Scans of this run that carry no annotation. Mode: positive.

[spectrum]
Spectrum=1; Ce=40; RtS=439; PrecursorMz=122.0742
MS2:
75.0755(100.0)

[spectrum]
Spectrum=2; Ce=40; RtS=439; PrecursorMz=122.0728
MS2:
75.0755(100.0)

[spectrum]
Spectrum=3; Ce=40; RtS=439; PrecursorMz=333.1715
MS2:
72.0806(3.8)
86.9458(2.4)
90.0912(6.9)
123.0106(7.5)
136.8726(2.6)
140.8877(2.5)
154.0851(2.8)
212.0948(100.0)
232.9024(2.5)
245.1374(2.6)
288.9756(2.6)

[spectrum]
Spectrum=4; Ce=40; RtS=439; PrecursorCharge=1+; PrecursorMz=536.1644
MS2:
73.0467(34.0)
91.0572(22.8)
149.0445(18.8)
167.0553(36.2)
223.0653(6.1)
225.0425(9.3)
239.0959(7.6)
266.9979(10.0)
281.0509(10.4)
283.0299(11.3)
299.0613(100.0)
304.2664(7.0)
304.3043(9.4)
344.9752(20.9)
359.0292(7.7)
415.0355(8.6)
433.8971(5.7)
503.1028(8.6)

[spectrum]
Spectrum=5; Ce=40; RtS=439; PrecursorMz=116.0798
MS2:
70.0651(100.0)

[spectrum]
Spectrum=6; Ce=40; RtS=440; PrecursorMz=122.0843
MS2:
75.0755(100.0)
122.0843(35.3)

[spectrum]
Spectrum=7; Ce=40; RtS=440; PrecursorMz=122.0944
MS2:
75.0755(100.0)

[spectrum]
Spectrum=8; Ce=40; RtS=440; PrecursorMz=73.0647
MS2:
55.0544(32.4)
56.0495(26.2)
56.0577(14.1)
69.8733(11.4)
73.0646(100.0)

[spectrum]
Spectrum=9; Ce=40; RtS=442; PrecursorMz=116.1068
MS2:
70.0651(100.0)

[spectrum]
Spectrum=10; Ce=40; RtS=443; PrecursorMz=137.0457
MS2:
71.0493(4.1)
137.0457(100.0)

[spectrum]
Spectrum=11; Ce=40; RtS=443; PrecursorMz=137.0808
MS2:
110.0342(100.0)

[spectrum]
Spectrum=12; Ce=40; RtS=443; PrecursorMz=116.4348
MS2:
70.0651(100.0)

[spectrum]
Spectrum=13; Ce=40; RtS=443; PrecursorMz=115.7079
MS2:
70.0651(100.0)

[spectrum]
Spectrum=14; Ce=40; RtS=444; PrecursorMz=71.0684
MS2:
51.0463(0.8)
69.0527(1.2)
71.0684(100.0)

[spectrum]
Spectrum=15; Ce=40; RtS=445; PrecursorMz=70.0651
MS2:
68.0493(1.4)
70.0650(100.0)

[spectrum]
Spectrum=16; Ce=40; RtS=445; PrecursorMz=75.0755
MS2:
73.0598(1.1)
75.0755(100.0)

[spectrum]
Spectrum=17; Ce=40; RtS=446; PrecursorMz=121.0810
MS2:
74.0722(100.0)
74.0784(24.1)
75.0754(17.3)
121.0802(35.5)

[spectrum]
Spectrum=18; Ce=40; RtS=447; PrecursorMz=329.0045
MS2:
55.8934(2.9)
70.0010(3.1)
98.9840(100.0)
174.9924(12.9)
176.9894(3.3)

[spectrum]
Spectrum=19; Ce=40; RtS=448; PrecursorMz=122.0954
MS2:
75.0755(100.0)

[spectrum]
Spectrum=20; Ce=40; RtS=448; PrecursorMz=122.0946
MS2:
75.0755(100.0)

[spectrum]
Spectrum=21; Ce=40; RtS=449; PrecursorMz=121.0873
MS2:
74.0717(100.0)
74.0779(28.1)
75.0755(17.6)
93.0694(2.4)
105.0696(2.2)

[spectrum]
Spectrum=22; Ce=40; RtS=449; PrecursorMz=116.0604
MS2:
70.0651(100.0)

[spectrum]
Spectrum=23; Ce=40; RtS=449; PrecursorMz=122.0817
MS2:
75.0755(100.0)
122.0843(34.5)

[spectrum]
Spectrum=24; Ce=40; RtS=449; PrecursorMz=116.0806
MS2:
70.0650(100.0)

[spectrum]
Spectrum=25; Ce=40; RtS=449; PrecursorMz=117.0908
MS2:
59.0493(3.3)
70.0651(28.6)
71.0684(100.0)

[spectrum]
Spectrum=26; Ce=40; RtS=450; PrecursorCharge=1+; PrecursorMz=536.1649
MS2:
73.0467(38.6)
91.0572(26.6)
149.0445(22.2)
167.0554(38.0)
225.0422(12.3)
226.8590(6.3)
234.0095(8.5)
266.9992(12.6)
281.0508(11.8)
283.0294(19.8)
299.0609(100.0)
344.9793(13.1)
359.0281(7.8)
415.0371(16.0)
503.1086(15.8)

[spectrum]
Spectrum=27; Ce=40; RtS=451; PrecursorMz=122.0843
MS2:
75.0754(100.0)
122.0842(33.1)

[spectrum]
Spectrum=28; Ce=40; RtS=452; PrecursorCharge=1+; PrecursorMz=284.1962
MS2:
135.0299(5.8)
152.0565(100.0)
153.0404(2.1)

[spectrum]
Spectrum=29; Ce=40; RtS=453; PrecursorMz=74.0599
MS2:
56.0497(5.4)
74.0599(100.0)

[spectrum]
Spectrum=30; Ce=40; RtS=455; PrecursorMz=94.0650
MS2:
78.1983(1.3)
94.0649(100.0)

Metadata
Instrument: Thermo Q Exactive HF-X Orbitrap
Run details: run type: pooled QC; method: data-dependent MS/MS, positive mode; material: Brain; chromatography: HILIC; SeQuant ZIC- pHILIC (150 x 2.1mm,5um)
Title: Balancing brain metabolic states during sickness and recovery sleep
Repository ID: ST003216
